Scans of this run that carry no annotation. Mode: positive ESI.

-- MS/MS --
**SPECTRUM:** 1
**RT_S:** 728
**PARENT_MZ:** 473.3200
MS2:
362.182,1.000 273.150,0.881 245.116,0.762 203.073,0.691 270.197,0.667 148.087,0.572
473.318,0.548 426.234,0.524 174.992,0.500 104.998,0.476

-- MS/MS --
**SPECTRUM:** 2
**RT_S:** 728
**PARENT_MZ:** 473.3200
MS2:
114.092,1.000 192.995,1.000 165.092,0.896 107.969,0.862 351.172,0.793 375.703,0.724
338.919,0.689 306.134,0.620 362.191,0.620 407.089,0.620

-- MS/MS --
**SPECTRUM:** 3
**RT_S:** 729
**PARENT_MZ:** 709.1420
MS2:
547.473,1.000 342.829,0.947 338.872,0.631 606.904,0.579 241.011,0.500 207.019,0.474
436.954,0.474 454.217,0.474

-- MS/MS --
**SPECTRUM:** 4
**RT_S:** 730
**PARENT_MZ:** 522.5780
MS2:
432.226,1.000 433.025,1.000 111.123,0.940 505.111,0.909 320.859,0.879 221.079,0.818
321.203,0.667 446.239,0.667 288.087,0.636 283.167,0.606

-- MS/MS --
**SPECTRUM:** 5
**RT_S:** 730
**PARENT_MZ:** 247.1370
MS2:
124.090,1.000 107.061,0.234 148.088,0.208 125.091,0.136 125.097,0.055 83.063,0.052
148.096,0.042 189.129,0.036 194.092,0.036 207.036,0.031

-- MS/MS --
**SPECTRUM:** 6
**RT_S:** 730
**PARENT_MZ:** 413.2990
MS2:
170.039,1.000 301.138,0.870 223.097,0.783 255.116,0.674 328.271,0.543 355.066,0.522
355.243,0.522 217.083,0.478 373.231,0.457 395.302,0.457

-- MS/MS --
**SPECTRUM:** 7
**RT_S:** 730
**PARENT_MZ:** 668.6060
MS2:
311.297,1.000 283.260,0.610 311.312,0.444 283.275,0.378 651.374,0.178 272.102,0.154
509.005,0.142 297.275,0.106 571.456,0.106 358.653,0.101

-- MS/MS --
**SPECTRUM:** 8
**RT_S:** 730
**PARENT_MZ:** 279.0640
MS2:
201.047,1.000 202.051,0.120 173.049,0.021

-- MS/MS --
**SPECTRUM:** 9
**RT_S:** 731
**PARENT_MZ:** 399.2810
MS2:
399.281,1.000 82.946,0.236 192.106,0.208 137.132,0.181 168.073,0.181 224.819,0.181
381.215,0.181 381.279,0.172 295.095,0.163

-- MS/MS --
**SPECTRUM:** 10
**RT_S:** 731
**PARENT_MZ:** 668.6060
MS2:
283.266,1.000 311.300,0.810 312.304,0.394 651.397,0.277 571.468,0.212 284.269,0.143
452.277,0.130 549.490,0.121 572.482,0.108 577.970,0.100

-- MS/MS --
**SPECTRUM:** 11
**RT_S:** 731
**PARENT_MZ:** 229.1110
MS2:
148.087,1.000 202.045,0.281 107.067,0.083 86.093,0.062 109.096,0.062 119.086,0.059
131.065,0.059 166.061,0.059 201.046,0.059 101.964,0.053

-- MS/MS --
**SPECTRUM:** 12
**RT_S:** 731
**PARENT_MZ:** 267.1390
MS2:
98.985,1.000 81.075,0.238 95.085,0.187 128.103,0.088 224.138,0.083 164.923,0.080
155.004,0.072 69.066,0.051 109.094,0.048 150.030,0.048

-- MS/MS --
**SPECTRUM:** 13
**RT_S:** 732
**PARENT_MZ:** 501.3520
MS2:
295.175,1.000 189.061,0.924 277.166,0.665 64.984,0.567 307.972,0.551 414.223,0.503
230.045,0.421 295.165,0.413 277.179,0.389 379.801,0.389

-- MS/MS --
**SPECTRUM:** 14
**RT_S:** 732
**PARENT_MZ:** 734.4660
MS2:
734.459,1.000 684.936,0.091 478.239,0.072 413.229,0.069 716.996,0.069 456.323,0.066
496.116,0.066 551.120,0.066 448.666,0.063 184.078,0.061

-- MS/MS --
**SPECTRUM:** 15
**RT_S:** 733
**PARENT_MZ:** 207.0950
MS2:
148.091,1.000 124.088,0.674 83.059,0.234 83.066,0.212 84.955,0.207 165.114,0.138
124.978,0.125 84.966,0.125 84.949,0.098 98.969,0.092

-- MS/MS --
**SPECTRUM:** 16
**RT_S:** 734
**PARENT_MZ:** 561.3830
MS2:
561.376,1.000 259.121,0.593 149.144,0.456 439.821,0.297 334.188,0.251 321.023,0.240
324.979,0.240 552.374,0.240 144.930,0.217 359.336,0.217

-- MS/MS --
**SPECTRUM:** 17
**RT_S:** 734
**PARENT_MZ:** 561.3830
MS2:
385.143,1.000 470.183,0.816 247.088,0.592 125.070,0.469 478.951,0.469 504.269,0.408
131.048,0.388

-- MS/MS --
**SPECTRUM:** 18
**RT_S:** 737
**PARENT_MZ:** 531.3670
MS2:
107.049,1.000 399.922,1.000 471.379,0.884 453.338,0.730 221.113,0.692 281.099,0.692
308.327,0.692 443.376,0.692

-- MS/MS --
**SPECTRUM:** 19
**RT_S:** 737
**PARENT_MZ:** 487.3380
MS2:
352.927,1.000 419.058,0.757 173.096,0.703 220.966,0.676 223.173,0.676 134.023,0.622
370.132,0.595 261.157,0.568 355.261,0.568 153.044,0.541

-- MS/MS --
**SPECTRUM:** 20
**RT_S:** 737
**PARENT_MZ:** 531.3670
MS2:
393.216,1.000 514.352,0.750 133.982,0.719 304.842,0.688 489.208,0.656 170.943,0.625
395.167,0.625 299.047,0.594 337.203,0.562 399.147,0.562

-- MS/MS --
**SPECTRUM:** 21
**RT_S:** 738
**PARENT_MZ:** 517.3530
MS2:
290.689,1.000 251.141,0.580 391.320,0.555 215.940,0.432 140.066,0.272 379.192,0.247
416.032,0.247 471.393,0.247 241.030,0.235 428.221,0.235

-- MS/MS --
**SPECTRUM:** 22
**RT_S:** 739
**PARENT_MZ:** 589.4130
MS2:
217.051,1.000 177.106,0.793 300.981,0.793 545.426,0.793 319.172,0.690 342.869,0.690
413.991,0.690 481.063,0.655 345.218,0.621 520.979,0.621

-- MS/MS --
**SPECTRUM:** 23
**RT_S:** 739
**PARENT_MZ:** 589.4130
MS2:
444.895,1.000 268.133,0.913 137.099,0.870 544.346,0.870 231.128,0.826 206.896,0.783
309.197,0.783 382.764,0.783

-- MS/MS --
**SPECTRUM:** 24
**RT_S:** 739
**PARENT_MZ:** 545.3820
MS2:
216.928,1.000 422.731,0.493 172.971,0.440 379.315,0.413 284.990,0.293 421.238,0.280
388.684,0.267 452.434,0.267 487.902,0.267 500.283,0.267

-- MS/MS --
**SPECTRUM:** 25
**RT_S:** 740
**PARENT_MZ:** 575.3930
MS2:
293.026,1.000 445.286,0.967 152.155,0.935 250.988,0.903 135.015,0.774 358.011,0.677
459.171,0.677 487.396,0.677 211.088,0.580

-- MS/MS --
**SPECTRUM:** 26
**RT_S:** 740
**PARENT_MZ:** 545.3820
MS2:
463.188,1.000 427.910,0.813 453.180,0.781 459.314,0.781 177.114,0.750 163.116,0.719
107.051,0.656 163.077,0.656 517.288,0.656 153.085,0.625

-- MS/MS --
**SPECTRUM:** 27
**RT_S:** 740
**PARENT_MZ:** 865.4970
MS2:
865.496,1.000 850.582,0.035 454.746,0.030 744.862,0.023 847.545,0.022 330.914,0.021
712.039,0.021 245.237,0.020 825.005,0.020 750.962,0.019

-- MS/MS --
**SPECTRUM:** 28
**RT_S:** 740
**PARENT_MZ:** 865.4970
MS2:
865.499,1.000 460.834,0.043 780.399,0.027 775.471,0.021 785.426,0.021 563.503,0.020
383.919,0.019 456.874,0.017 783.969,0.017 177.052,0.016

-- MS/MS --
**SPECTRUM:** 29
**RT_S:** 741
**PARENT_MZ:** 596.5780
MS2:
596.586,1.000 283.268,0.795 341.374,0.639 340.358,0.412 296.227,0.299 158.013,0.278
460.050,0.237 230.077,0.216 312.335,0.216 208.164,0.206

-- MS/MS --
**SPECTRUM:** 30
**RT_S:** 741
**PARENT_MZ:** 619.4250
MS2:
335.171,1.000 451.231,0.765 352.908,0.647 425.364,0.588 466.308,0.588 299.038,0.530

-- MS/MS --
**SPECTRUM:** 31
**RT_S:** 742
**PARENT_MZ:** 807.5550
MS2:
807.565,1.000 184.072,0.156 241.863,0.129 625.522,0.074 317.177,0.071 117.093,0.068
555.364,0.065 748.800,0.065 766.978,0.065 393.189,0.062

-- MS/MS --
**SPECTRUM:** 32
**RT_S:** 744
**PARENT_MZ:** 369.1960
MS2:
291.264,1.000 169.092,0.813 137.064,0.776 138.070,0.725 281.166,0.670 164.117,0.538
107.980,0.516 180.105,0.461 209.113,0.429 268.182,0.352

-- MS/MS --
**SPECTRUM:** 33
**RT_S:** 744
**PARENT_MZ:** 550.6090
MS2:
431.470,1.000 239.243,0.741 407.277,0.707 533.309,0.621 147.002,0.466 174.024,0.466
439.162,0.466 212.031,0.448 348.984,0.414 427.282,0.414

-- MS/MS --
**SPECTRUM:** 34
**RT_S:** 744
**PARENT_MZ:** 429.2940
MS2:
207.110,1.000 307.248,0.912 313.173,0.853 412.374,0.824 249.145,0.735 301.130,0.735
228.079,0.706 244.980,0.706 228.141,0.618 269.092,0.618

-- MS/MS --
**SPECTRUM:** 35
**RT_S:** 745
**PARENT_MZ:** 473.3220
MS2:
419.205,1.000 375.221,0.929 313.938,0.715 145.057,0.643 287.098,0.595 369.258,0.595
399.262,0.571 362.192,0.524 171.038,0.500 426.947,0.500

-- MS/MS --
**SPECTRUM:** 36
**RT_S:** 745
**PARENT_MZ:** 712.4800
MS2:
712.490,1.000 164.010,0.337 571.464,0.246 572.480,0.224 669.454,0.175 120.972,0.162
670.462,0.145 164.019,0.094 669.432,0.082 549.497,0.070

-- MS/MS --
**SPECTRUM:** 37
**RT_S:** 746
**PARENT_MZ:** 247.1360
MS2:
124.091,1.000 124.085,0.877 66.041,0.110 148.091,0.095 125.091,0.089 148.085,0.078
83.066,0.046 165.121,0.041 165.110,0.035 83.062,0.034

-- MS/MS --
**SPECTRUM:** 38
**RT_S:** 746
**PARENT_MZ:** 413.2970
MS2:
126.983,1.000 251.106,0.767 186.917,0.651 126.968,0.558 292.045,0.511 368.179,0.511
252.127,0.488 363.060,0.488 395.204,0.488 255.121,0.465

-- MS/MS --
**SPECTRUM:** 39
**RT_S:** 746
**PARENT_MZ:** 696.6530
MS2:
696.655,1.000 311.296,0.473 312.303,0.112 368.191,0.089 456.248,0.089 598.512,0.087
344.865,0.082 104.994,0.064 335.912,0.057 401.249,0.050

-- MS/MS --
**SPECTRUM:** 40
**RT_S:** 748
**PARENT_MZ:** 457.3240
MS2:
329.205,1.000 213.174,0.932 287.161,0.603 448.704,0.452 417.337,0.438 192.111,0.356
277.178,0.356 411.030,0.356 197.097,0.301 439.316,0.301

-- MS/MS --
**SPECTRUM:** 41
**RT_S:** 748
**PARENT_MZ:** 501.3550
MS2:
295.181,1.000 433.706,0.371 277.167,0.359 417.237,0.348 457.244,0.348 282.092,0.303
126.977,0.281 210.088,0.281 169.126,0.270 257.077,0.270

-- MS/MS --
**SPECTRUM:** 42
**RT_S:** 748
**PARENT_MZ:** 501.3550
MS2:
295.178,1.000 135.086,0.750 259.101,0.475 165.046,0.412 299.053,0.412 330.934,0.412
251.107,0.350 140.072,0.300 382.836,0.300 343.125,0.287

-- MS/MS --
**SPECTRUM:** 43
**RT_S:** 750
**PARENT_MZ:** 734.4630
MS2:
734.472,1.000 457.341,0.045 659.475,0.038 636.588,0.037 690.192,0.034 529.707,0.033
241.135,0.028 219.061,0.027 645.128,0.027 395.892,0.026

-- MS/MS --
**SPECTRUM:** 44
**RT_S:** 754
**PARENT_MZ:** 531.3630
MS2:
526.963,1.000 305.227,0.917 221.078,0.778 340.209,0.750 490.387,0.750 247.036,0.722
296.882,0.722 247.132,0.611 490.318,0.611 478.577,0.584

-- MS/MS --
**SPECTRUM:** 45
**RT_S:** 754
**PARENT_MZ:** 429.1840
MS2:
317.087,1.000 204.958,0.383 204.972,0.234 372.176,0.182 133.104,0.159 311.298,0.154
393.999,0.140 158.962,0.126 318.092,0.117 197.065,0.112

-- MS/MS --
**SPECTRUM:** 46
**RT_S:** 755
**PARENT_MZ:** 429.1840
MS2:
317.084,1.000 342.009,0.297 256.240,0.177 157.007,0.170 172.014,0.170 136.052,0.158
215.140,0.158 274.001,0.158 229.061,0.145 80.948,0.139

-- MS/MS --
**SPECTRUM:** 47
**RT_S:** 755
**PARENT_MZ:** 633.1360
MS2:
576.431,1.000 618.912,0.912 82.951,0.794 387.181,0.736 80.951,0.706 502.774,0.677
611.194,0.677 427.044,0.647 379.066,0.588 449.096,0.588

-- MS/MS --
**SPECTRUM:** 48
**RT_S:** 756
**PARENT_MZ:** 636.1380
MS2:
609.410,1.000 577.009,0.485 206.911,0.397 264.936,0.397 169.942,0.382 301.085,0.368
358.142,0.309 608.387,0.309 207.090,0.294 608.371,0.294

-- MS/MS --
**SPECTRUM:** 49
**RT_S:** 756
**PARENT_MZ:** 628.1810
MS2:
355.067,1.000 371.103,0.476 355.082,0.427 223.064,0.275 429.093,0.220 356.068,0.217
356.083,0.165 281.048,0.145 341.021,0.132 445.119,0.120

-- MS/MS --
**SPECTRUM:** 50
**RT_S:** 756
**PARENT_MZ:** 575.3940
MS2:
575.397,1.000 149.138,0.737 539.479,0.457 219.214,0.333 476.319,0.281 535.287,0.196
229.089,0.189 530.263,0.176 319.253,0.170 95.084,0.163

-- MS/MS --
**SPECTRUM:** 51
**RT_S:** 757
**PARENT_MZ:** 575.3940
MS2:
83.090,1.000 135.123,0.538 535.316,0.402 237.223,0.274 180.145,0.222 371.181,0.222
81.074,0.205 95.087,0.197 306.964,0.188 229.138,0.179

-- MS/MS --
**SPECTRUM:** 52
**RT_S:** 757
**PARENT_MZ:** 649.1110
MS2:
529.037,1.000 423.869,0.557 475.332,0.457 422.076,0.400 637.268,0.357 351.830,0.343
477.372,0.343 353.027,0.329 571.699,0.314 565.021,0.300

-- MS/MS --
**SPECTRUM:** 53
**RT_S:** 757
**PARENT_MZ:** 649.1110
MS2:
319.236,1.000 356.268,0.937 509.790,0.781 362.345,0.719 261.239,0.687 465.990,0.687
288.134,0.656 438.708,0.593 222.899,0.562 346.974,0.562

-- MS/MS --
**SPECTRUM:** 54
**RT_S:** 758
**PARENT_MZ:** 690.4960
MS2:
549.489,1.000 550.492,0.351 633.161,0.118 634.147,0.040 633.136,0.026 99.049,0.025
634.161,0.024 550.455,0.023

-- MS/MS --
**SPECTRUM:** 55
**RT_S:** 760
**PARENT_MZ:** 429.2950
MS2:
311.099,1.000 346.978,0.756 369.131,0.707 309.090,0.512 184.016,0.488 250.142,0.488
185.093,0.463 370.120,0.463 389.267,0.463 165.051,0.439

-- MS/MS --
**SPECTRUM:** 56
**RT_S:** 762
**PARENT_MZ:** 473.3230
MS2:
473.323,1.000 219.145,0.552 189.048,0.142 446.247,0.142

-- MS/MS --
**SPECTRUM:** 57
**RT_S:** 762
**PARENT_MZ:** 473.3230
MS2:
273.831,1.000 447.270,0.769 319.960,0.712 302.221,0.577 327.110,0.519 181.115,0.462
413.266,0.462 446.246,0.462 235.129,0.404 301.213,0.404

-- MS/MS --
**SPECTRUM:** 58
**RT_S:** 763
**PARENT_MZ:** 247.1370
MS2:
124.087,1.000 124.100,0.126 148.089,0.124 83.060,0.059 165.108,0.052 125.088,0.039
141.010,0.037 107.070,0.028 205.091,0.025 84.047,0.023

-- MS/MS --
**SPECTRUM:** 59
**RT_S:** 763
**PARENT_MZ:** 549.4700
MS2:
237.222,1.000 97.112,0.815 363.234,0.800 229.087,0.584 83.091,0.461 95.088,0.446
290.973,0.415 549.477,0.415 306.002,0.385 239.241,0.369

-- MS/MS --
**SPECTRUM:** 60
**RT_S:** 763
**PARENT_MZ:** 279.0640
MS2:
201.047,1.000 202.052,0.111 173.050,0.026

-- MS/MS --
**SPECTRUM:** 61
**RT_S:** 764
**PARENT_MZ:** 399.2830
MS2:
124.090,1.000 155.063,0.812 193.081,0.625 221.116,0.625 381.220,0.625 164.001,0.563
217.113,0.563 280.991,0.563 301.141,0.563

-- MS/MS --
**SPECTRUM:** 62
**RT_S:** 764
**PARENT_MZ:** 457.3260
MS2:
368.401,1.000 399.141,0.620 165.049,0.520 277.161,0.500 291.155,0.480 341.149,0.380
135.120,0.360 285.295,0.360

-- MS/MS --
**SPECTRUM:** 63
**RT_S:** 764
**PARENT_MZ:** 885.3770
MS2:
885.374,1.000 767.286,0.189 768.303,0.093 807.332,0.071 808.333,0.067 757.285,0.037
649.217,0.029 819.451,0.029 387.331,0.027 649.197,0.027

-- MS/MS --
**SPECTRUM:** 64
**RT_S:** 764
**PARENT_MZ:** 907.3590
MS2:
907.352,1.000 825.959,0.098 474.813,0.045 648.635,0.038 792.419,0.033 770.973,0.030
505.107,0.029 441.098,0.027 415.022,0.026 355.059,0.025

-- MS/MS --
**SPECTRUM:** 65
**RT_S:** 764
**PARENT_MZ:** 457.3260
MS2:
457.321,1.000 198.870,0.828 286.133,0.730 295.170,0.631 165.053,0.572 275.105,0.513
392.780,0.473 299.075,0.454 254.859,0.434 256.237,0.414

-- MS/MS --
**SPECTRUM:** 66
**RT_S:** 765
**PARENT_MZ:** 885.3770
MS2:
885.376,1.000 768.285,0.146 807.337,0.146 759.361,0.105 679.890,0.069 290.859,0.065
812.223,0.063 611.792,0.051 767.269,0.049 611.203,0.047

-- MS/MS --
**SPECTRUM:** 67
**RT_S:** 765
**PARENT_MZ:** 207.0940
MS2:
148.089,1.000 124.087,0.927 83.060,0.485 125.081,0.147 164.077,0.104 166.091,0.104
129.082,0.099 122.100,0.091 137.019,0.088 136.021,0.070

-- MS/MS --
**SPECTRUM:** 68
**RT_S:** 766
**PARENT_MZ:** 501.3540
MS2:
295.171,1.000 277.158,0.269 220.039,0.248 418.044,0.220 301.112,0.213 455.383,0.198
131.094,0.170 317.093,0.163 191.064,0.142 223.094,0.142

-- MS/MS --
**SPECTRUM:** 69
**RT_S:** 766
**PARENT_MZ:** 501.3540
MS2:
295.171,1.000 319.137,0.794 277.162,0.522 295.180,0.291 215.136,0.272 480.889,0.272
212.967,0.227 335.797,0.216 135.077,0.204 180.066,0.204

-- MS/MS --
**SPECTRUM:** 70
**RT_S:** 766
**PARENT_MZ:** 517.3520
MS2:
499.390,1.000 123.121,0.454 349.975,0.442 260.049,0.390 477.199,0.351 83.088,0.286
127.068,0.273 477.252,0.273 499.260,0.273 499.312,0.273

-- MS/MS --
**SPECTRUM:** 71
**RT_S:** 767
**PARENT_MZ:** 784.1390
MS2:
184.070,1.000 184.082,0.467 419.258,0.406 539.126,0.200 313.284,0.147 741.196,0.141
476.400,0.118 557.419,0.118 739.121,0.118 769.977,0.112

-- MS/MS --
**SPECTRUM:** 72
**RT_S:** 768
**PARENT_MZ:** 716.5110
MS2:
575.492,1.000 575.513,0.837 576.496,0.420 576.529,0.157 620.495,0.090 575.866,0.085
95.094,0.075 609.186,0.070 568.140,0.060 263.247,0.058

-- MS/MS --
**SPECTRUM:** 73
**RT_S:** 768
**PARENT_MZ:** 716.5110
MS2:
575.502,1.000 576.514,0.165 575.530,0.148 576.496,0.148 576.545,0.075 304.199,0.048
165.020,0.038 276.872,0.038 415.243,0.037 459.929,0.035

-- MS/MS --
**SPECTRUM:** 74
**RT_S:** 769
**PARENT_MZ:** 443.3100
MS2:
112.088,1.000 259.083,0.500 275.119,0.485 247.098,0.456 402.172,0.412 311.083,0.324
319.156,0.324 315.223,0.309 325.189,0.309 214.116,0.294

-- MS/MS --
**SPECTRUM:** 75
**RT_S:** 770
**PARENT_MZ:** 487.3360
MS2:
275.207,1.000 174.024,0.523 189.053,0.398 274.152,0.375 429.266,0.284 373.775,0.261
302.102,0.239 72.081,0.227 402.185,0.216

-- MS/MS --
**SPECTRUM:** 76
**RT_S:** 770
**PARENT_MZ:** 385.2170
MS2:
273.115,1.000 161.001,0.792 102.015,0.665 192.041,0.388 173.093,0.363 231.095,0.363
223.094,0.322 339.183,0.313 118.971,0.272 127.114,0.272

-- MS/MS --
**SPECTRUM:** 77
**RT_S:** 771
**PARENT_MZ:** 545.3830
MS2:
545.376,1.000 497.351,0.569 147.125,0.442 302.189,0.426 335.237,0.379 240.871,0.347
500.297,0.331 297.255,0.284

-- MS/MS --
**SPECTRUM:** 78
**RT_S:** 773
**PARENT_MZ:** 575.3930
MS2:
521.432,1.000 273.157,0.867 277.175,0.800 355.991,0.700 170.974,0.667 515.460,0.667
529.305,0.667 517.383,0.633

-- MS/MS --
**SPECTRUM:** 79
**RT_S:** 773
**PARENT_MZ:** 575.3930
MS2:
496.064,1.000 107.090,0.634 167.070,0.610 289.096,0.585 327.147,0.585 181.066,0.561
493.002,0.512 331.969,0.488 316.260,0.439 414.296,0.439

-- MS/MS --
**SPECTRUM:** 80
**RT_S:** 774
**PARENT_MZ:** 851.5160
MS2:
851.514,1.000 473.555,0.042 761.517,0.025 669.349,0.016 692.485,0.014 715.508,0.012
141.912,0.012 373.173,0.012 737.093,0.012 846.562,0.012

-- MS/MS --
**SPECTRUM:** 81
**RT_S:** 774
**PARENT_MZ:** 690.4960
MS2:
549.493,1.000 550.493,0.487 549.476,0.313 550.512,0.159 149.142,0.140 549.591,0.072
551.503,0.050 227.022,0.041 626.356,0.037 662.420,0.037

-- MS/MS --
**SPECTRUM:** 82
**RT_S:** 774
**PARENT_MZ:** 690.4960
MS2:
549.490,1.000 550.494,0.800 280.268,0.094 291.242,0.090 283.270,0.081 662.416,0.072
524.966,0.050 690.497,0.040 358.437,0.034 453.330,0.034

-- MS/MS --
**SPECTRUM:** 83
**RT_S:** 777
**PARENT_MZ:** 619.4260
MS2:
619.434,1.000 340.785,0.063 435.368,0.061 575.294,0.056 580.686,0.053 373.233,0.051
578.970,0.048 297.115,0.046 451.068,0.046 382.997,0.044

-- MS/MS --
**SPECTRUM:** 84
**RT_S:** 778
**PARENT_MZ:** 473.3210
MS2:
473.319,1.000 447.275,0.643 361.194,0.504 411.304,0.307 464.443,0.277 223.009,0.237
315.167,0.237 120.989,0.218 273.117,0.188 432.033,0.178

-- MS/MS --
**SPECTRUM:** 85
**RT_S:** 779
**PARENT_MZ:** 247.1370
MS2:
124.086,1.000 148.090,0.278 124.094,0.276 165.121,0.074 189.121,0.050 201.044,0.039
80.058,0.038 141.007,0.033 146.098,0.033 141.014,0.033

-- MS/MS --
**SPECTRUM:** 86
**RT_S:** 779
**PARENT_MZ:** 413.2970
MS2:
291.024,1.000 176.110,0.879 251.167,0.732 318.374,0.708 135.034,0.610 136.050,0.610
379.108,0.610 138.956,0.513 373.180,0.513 299.123,0.488

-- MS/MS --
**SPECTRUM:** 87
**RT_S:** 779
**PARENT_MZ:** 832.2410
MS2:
355.072,1.000 356.070,0.415 429.094,0.331 221.085,0.303 281.052,0.211 147.068,0.210
341.029,0.162 832.250,0.122 341.018,0.106 507.442,0.101

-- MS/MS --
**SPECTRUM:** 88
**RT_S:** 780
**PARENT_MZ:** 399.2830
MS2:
315.163,1.000 254.116,0.836 249.193,0.781 247.093,0.618 122.041,0.563 268.135,0.563
133.064,0.436 127.114,0.400 311.152,0.400 100.110,0.382

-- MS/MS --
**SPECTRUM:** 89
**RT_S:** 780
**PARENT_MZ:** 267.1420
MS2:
98.992,1.000 98.981,0.383 80.980,0.201 223.974,0.177 253.191,0.171 77.044,0.090
109.069,0.077 139.071,0.077 239.994,0.077 100.072,0.065

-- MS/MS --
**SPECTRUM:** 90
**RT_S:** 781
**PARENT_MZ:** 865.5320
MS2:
819.522,1.000 472.061,0.889 434.232,0.852 686.687,0.778 423.126,0.741 574.128,0.741
721.507,0.741 735.164,0.704 403.122,0.667 617.582,0.667

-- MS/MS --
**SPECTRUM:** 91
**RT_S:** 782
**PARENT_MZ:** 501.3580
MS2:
295.178,1.000 295.169,0.324 299.149,0.279 264.272,0.174 484.265,0.160 174.141,0.153
355.283,0.139 277.166,0.132 194.996,0.125 225.035,0.125

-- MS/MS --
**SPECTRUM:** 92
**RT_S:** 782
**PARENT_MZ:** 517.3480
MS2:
477.394,1.000 191.114,0.938 277.216,0.782 434.235,0.782 383.150,0.750 446.442,0.750
273.062,0.625 304.238,0.625 462.241,0.625 471.293,0.625

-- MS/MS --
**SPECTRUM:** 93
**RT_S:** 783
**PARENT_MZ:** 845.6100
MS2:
845.602,1.000 454.248,0.063 801.181,0.058 837.070,0.050 791.395,0.049 723.494,0.047
271.059,0.046 289.250,0.046 595.785,0.044 748.034,0.037

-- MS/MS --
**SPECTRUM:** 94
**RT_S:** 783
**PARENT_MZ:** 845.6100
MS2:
845.605,1.000 387.176,0.052 390.146,0.038 205.125,0.036 349.174,0.034 800.879,0.034
764.931,0.031 819.506,0.031 761.491,0.030

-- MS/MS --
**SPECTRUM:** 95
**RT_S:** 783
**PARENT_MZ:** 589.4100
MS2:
203.082,1.000 461.282,0.918 245.108,0.592 421.251,0.510 164.933,0.408 277.094,0.388
445.065,0.388 549.196,0.388 133.086,0.367 206.167,0.367

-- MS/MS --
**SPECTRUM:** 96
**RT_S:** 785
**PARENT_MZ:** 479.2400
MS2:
318.165,1.000 367.138,0.185 369.152,0.147 157.071,0.141 463.339,0.137 369.131,0.116
301.103,0.106 133.087,0.092 312.189,0.075 439.283,0.065

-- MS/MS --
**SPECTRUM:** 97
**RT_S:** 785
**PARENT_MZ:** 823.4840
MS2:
823.487,1.000 572.341,0.041 663.938,0.038 579.555,0.031 800.053,0.023 777.483,0.022
770.768,0.020 483.224,0.018 714.479,0.017 192.160,0.016

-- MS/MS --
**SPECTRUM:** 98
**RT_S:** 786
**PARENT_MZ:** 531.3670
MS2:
430.966,1.000 335.211,0.667 416.361,0.667 471.965,0.639 177.128,0.556 145.999,0.528
364.164,0.500

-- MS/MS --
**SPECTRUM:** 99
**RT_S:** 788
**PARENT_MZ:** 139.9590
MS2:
100.077,1.000 100.081,0.348 80.976,0.205 125.112,0.072 115.055,0.064 62.965,0.056
82.069,0.048 98.061,0.048

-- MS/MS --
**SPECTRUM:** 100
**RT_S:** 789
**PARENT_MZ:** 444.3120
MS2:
341.012,1.000 274.152,0.935 270.116,0.804 172.063,0.718 229.105,0.696 321.211,0.652
245.120,0.587 301.199,0.587 107.047,0.544 147.062,0.457

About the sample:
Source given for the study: cover crops
Preparation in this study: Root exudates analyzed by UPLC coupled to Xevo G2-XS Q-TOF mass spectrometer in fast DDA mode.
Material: root exudate
Title: CoverCrop RootExudates LCMS/MS DDA
